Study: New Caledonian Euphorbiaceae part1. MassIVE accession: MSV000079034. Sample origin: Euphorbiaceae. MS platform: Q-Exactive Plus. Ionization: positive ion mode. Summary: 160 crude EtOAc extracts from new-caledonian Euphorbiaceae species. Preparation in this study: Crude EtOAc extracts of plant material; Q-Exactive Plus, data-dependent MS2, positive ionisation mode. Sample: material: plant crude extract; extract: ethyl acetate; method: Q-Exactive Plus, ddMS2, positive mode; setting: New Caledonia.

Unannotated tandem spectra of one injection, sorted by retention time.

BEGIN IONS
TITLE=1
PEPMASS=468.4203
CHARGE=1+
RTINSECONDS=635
468.4215 698
135.1166 291
121.1014 254
109.1013 350
107.0857 310
95.0858 528
93.0704 296
84.0812 615
81.0704 999
69.0705 759
END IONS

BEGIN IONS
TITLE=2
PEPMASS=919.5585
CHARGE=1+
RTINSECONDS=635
563.2664 616
535.2623 358
535.2371 371
531.2395 298
518.2310 999
503.2456 544
491.2445 533
477.2747 302
475.2111 391
420.2303 284
END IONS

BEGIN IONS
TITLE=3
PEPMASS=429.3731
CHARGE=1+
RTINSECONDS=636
205.1221 125
191.1066 128
177.0906 119
165.0910 999
164.0831 117
163.1116 153
149.0960 95
95.0858 86
71.0861 123
57.0706 165
END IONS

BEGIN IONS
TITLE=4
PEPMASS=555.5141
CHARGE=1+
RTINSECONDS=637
147.1167 668
133.1011 555
119.0857 759
109.1014 535
105.0702 521
95.0859 999
81.0704 793
71.0861 549
69.0704 555
57.0706 642
END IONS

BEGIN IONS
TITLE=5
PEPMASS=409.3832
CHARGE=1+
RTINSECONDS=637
175.1479 261
163.1479 299
149.1323 353
137.1325 473
135.1170 374
123.1169 427
121.1014 461
109.1014 750
95.0859 999
81.0704 590
END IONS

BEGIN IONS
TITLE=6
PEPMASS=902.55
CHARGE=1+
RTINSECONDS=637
825.5308 807
591.2601 617
547.2282 553
531.2395 434
519.2390 798
505.2206 323
492.2532 646
473.2345 301
460.2255 999
459.2173 328
END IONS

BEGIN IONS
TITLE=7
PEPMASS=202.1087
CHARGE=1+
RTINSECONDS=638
202.1087 133
179.0932 66
162.0865 51
161.0821 999
134.0713 33
121.0639 46
120.0557 177
93.0452 56
79.0295 55
64.0164 85
END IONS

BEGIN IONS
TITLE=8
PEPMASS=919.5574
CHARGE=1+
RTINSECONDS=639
591.2606 423
559.2341 479
532.2427 189
531.2394 999
515.2447 278
513.2289 130
504.2509 143
503.2453 254
485.2343 222
476.2624 135
END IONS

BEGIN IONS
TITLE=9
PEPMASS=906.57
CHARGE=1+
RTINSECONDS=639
827.5381 652
521.2460 594
520.2425 541
519.2383 265
494.2594 368
493.2574 451
492.2549 242
462.2325 666
461.2283 999
460.2235 576
END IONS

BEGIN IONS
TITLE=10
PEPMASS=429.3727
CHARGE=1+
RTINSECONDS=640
205.1221 138
191.1064 112
177.0908 127
165.0909 999
164.0831 110
163.1113 139
149.0959 105
85.1016 77
71.0861 118
57.0705 168
END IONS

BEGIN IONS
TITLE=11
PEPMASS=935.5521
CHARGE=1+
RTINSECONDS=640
607.2561 86
606.2855 106
564.2326 58
547.2342 94
520.2446 130
519.2419 89
505.2220 67
504.2492 226
503.2443 999
476.2547 58
END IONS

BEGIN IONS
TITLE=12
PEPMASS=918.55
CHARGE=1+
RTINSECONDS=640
659.2863 129
591.2601 468
559.2338 491
531.2390 999
515.2449 268
513.2287 147
504.2530 127
503.2444 467
485.2339 204
476.2615 142
END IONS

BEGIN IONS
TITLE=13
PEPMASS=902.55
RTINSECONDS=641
825.5320 388
635.2866 239
533.2558 222
520.2476 219
519.2393 662
505.2213 311
492.2528 693
473.2344 219
460.2260 999
459.2177 305
END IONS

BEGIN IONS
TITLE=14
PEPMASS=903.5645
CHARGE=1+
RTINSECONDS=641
825.5307 297
635.2848 196
533.2552 184
520.2442 297
519.2383 580
505.2205 277
492.2518 630
461.2302 315
460.2249 999
459.2167 245
END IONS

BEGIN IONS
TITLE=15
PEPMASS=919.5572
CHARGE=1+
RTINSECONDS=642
591.2604 474
559.2342 501
532.2426 210
531.2395 999
515.2447 310
513.2289 154
504.2498 207
503.2444 455
485.2338 216
476.2599 207
END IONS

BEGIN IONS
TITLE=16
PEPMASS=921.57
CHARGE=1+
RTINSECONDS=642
592.2640 449
560.2375 460
559.2339 255
533.2460 295
532.2426 999
531.2398 552
516.2477 270
515.2416 211
504.2486 366
477.2634 213
END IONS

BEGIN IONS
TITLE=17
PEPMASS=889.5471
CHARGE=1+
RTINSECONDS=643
593.2382 177
562.2142 58
561.2130 229
551.2275 93
534.2177 183
533.2179 999
523.2376 58
517.2235 173
505.2231 171
487.2120 142
END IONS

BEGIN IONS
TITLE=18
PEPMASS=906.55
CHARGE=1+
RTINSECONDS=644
568.2283 193
567.2219 329
550.2160 129
549.2102 241
541.2388 413
540.2357 999
539.2292 406
523.2337 281
506.2256 342
505.2221 593
END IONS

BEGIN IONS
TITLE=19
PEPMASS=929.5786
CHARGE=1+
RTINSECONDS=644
652.2831 69
651.2806 396
650.2726 127
592.2630 183
591.2594 999
590.2501 80
532.2399 44
531.2385 208
518.2291 42
517.2236 67
END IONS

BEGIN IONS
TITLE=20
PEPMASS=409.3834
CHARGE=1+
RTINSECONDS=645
191.1797 202
163.1479 259
149.1327 368
137.1326 427
135.1167 310
123.1169 356
121.1015 311
109.1015 787
95.0859 999
81.0704 482
END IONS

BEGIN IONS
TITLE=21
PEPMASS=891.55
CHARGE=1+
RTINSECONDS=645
594.2426 164
562.2166 206
561.2139 117
535.2245 268
534.2217 999
533.2186 561
518.2268 152
506.2271 163
505.2223 124
488.2193 154
END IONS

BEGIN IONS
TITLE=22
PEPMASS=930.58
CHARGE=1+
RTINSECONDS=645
652.2841 221
651.2802 419
650.2753 108
593.2669 76
592.2635 559
591.2602 999
590.2512 96
532.2433 115
531.2395 231
517.2230 66
END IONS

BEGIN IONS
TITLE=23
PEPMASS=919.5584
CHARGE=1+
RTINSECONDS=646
591.2600 615
559.2346 485
532.2427 224
531.2392 999
515.2448 288
504.2504 359
503.2443 929
485.2336 223
476.2597 351
465.2288 278
END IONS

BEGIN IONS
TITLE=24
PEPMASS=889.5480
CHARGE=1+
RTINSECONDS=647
611.2489 57
594.2758 58
593.2379 172
561.2130 228
551.2277 83
534.2162 164
533.2177 999
517.2230 145
505.2232 150
487.2122 134
END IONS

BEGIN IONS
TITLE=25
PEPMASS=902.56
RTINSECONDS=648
825.5317 309
601.2820 194
575.2661 999
547.2741 286
531.2379 189
515.2449 766
503.2453 279
487.2508 324
473.2339 784
459.2178 398
END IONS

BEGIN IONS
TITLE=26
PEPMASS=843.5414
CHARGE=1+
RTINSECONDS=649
566.2469 71
565.2446 338
537.2505 57
522.2570 60
521.2545 301
504.2476 199
503.2440 999
492.2104 48
491.2067 75
477.2672 48
END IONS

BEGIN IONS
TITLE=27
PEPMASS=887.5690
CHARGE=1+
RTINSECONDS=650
887.5665 753
828.5501 326
827.5465 926
593.2756 999
592.2673 220
575.2651 391
533.2549 811
515.2439 260
473.2340 357
459.2171 420
END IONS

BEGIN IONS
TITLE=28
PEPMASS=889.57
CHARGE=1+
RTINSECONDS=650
889.5726 599
829.5504 620
828.5494 999
594.2792 831
593.2755 551
576.2692 339
534.2635 617
533.2115 989
474.2369 316
460.2208 428
END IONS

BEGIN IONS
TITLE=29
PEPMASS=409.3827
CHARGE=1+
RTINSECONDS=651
203.1793 276
149.1325 325
137.1324 375
135.1166 349
123.1169 464
121.1014 510
109.1013 931
107.0856 347
95.0858 999
81.0703 530
END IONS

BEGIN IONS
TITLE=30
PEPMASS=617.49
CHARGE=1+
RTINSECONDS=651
209.1170 171
208.1029 447
207.0995 999
191.1048 25
END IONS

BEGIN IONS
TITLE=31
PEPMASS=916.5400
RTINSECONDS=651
621.2353 139
593.2402 96
579.2249 282
561.2141 308
552.2377 807
551.2299 402
535.2352 340
517.2245 999
507.2409 104
479.2054 96
END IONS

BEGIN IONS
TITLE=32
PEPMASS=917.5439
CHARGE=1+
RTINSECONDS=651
621.2344 168
579.2242 296
561.2136 343
553.2407 167
552.2368 983
551.2294 421
535.2345 373
518.2271 226
517.2239 999
479.2051 122
END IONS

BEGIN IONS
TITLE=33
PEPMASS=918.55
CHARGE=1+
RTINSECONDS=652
579.2257 261
562.2182 224
561.2146 313
553.2410 482
552.2369 999
551.2300 371
536.2394 208
535.2354 338
518.2278 510
517.2248 824
END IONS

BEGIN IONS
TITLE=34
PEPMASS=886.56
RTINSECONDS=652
827.5482 999
809.5374 251
593.2772 784
592.2691 184
575.2664 348
533.2562 684
519.2392 205
515.2457 224
473.2347 307
459.2185 511
END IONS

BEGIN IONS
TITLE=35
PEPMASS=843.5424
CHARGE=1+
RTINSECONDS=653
566.2479 62
565.2451 316
537.2518 51
522.2571 56
521.2554 273
504.2485 157
503.2448 999
492.2122 48
491.2057 56
477.2668 39
END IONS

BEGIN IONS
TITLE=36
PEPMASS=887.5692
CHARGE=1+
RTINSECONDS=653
887.5689 826
828.5514 310
827.5476 954
809.5358 246
593.2765 999
592.2679 241
575.2661 368
533.2552 848
473.2344 321
459.2180 444
END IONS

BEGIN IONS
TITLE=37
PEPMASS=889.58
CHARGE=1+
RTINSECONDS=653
889.5723 558
829.5529 627
828.5494 981
595.2813 314
594.2783 999
593.2743 692
534.2587 873
533.2590 449
474.2371 329
460.2213 413
END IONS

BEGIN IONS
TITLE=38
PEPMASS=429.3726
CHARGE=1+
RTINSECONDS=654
205.1220 137
191.1063 119
177.0908 103
165.0909 999
164.0832 126
163.1118 117
149.0960 75
85.1016 72
71.0861 118
57.0706 153
END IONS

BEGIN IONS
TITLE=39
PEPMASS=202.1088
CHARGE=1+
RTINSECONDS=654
202.1086 117
179.0926 56
162.0868 52
161.0820 999
134.0711 49
121.0639 42
120.0557 148
119.0604 30
93.0450 52
79.0295 45
END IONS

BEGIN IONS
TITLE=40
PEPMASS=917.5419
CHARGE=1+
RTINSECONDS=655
621.2339 153
579.2238 286
561.2132 336
553.2405 157
552.2365 999
551.2286 360
535.2339 356
518.2269 200
517.2234 863
507.2390 123
END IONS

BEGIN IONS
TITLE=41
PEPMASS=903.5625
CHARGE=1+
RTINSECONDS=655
625.2649 452
607.2545 415
575.2492 397
547.2255 787
546.2206 503
520.2448 449
519.2388 999
492.2543 564
460.2252 809
459.2175 412
END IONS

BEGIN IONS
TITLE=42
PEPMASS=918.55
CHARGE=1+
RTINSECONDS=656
579.2250 244
562.2179 206
561.2135 329
553.2406 493
552.2364 999
551.2294 373
536.2390 203
535.2345 346
518.2273 512
517.2241 865
END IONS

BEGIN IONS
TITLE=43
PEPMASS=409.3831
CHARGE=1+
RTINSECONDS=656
163.1479 171
149.1324 299
137.1324 457
135.1168 245
123.1169 399
121.1013 313
109.1014 593
107.0860 258
95.0858 999
81.0704 495
END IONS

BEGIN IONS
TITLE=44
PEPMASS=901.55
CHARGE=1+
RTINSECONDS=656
605.2394 126
574.2163 63
573.2132 276
555.2024 80
546.2217 205
545.2185 999
529.2236 238
518.2278 64
517.2237 242
499.2127 255
END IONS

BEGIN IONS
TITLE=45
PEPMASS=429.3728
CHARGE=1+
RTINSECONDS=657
311.2946 76
205.1219 135
191.1062 101
177.0909 100
165.0909 999
164.0832 140
163.1114 144
149.0962 89
71.0860 130
57.0706 157
END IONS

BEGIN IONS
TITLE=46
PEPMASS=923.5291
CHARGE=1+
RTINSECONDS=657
645.2308 88
627.2194 80
601.2418 52
595.1948 240
586.2159 46
585.2115 55
569.2162 70
567.2002 49
552.2083 190
551.2051 999
END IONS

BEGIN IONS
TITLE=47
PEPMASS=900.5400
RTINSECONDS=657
605.2388 130
573.2127 275
561.2122 84
555.2019 82
545.2181 999
535.2349 54
529.2233 234
527.2075 53
517.2231 290
499.2126 232
END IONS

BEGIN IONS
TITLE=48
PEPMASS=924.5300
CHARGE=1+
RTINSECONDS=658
645.2297 66
627.2179 50
596.1964 114
595.1940 240
586.2145 60
585.2064 52
569.2150 74
553.2118 64
552.2076 542
551.2045 999
END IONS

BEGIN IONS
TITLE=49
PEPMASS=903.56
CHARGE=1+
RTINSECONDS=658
574.2159 258
573.2125 150
547.2209 300
546.2212 999
545.2180 574
530.2266 240
529.2226 168
518.2264 230
500.2169 274
499.2118 171
END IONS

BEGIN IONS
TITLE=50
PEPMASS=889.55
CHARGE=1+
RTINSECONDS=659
611.2522 335
610.2735 278
609.2682 177
593.2377 319
561.2136 237
551.2296 300
550.2549 328
549.2519 190
533.2172 999
505.2234 398
END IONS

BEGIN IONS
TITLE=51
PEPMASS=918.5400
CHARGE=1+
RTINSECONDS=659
639.3210 156
621.2347 160
561.2140 211
552.2365 258
551.2297 204
534.2237 191
533.2181 242
518.2324 139
517.2267 331
503.2466 999
END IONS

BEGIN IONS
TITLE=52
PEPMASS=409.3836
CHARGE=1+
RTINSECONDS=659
231.2106 247
149.1328 307
137.1326 591
135.1169 243
123.1170 374
121.1014 363
109.1016 679
107.0860 248
95.0860 999
81.0705 532
END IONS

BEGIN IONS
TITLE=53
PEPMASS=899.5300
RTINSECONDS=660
621.2355 250
593.2402 283
562.2205 135
561.2142 903
548.2053 87
533.2188 82
517.2244 999
516.2166 122
515.2087 200
505.1831 80
END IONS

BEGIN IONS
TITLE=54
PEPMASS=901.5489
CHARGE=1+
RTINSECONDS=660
605.2394 126
574.2171 67
573.2139 269
555.2038 72
546.2221 198
545.2189 999
529.2242 222
518.2285 67
517.2238 255
499.2133 256
END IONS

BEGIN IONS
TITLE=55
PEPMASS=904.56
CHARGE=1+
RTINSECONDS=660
575.2173 291
547.2239 984
546.2217 999
545.2180 361
532.2426 279
531.2369 636
530.2264 262
519.2324 328
501.2234 274
500.2174 295
END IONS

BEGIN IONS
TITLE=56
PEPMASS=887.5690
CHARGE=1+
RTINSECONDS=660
610.2745 196
609.2709 904
608.2625 204
580.2687 81
579.2623 89
550.2534 216
549.2505 999
547.2316 67
476.2178 88
475.2121 117
END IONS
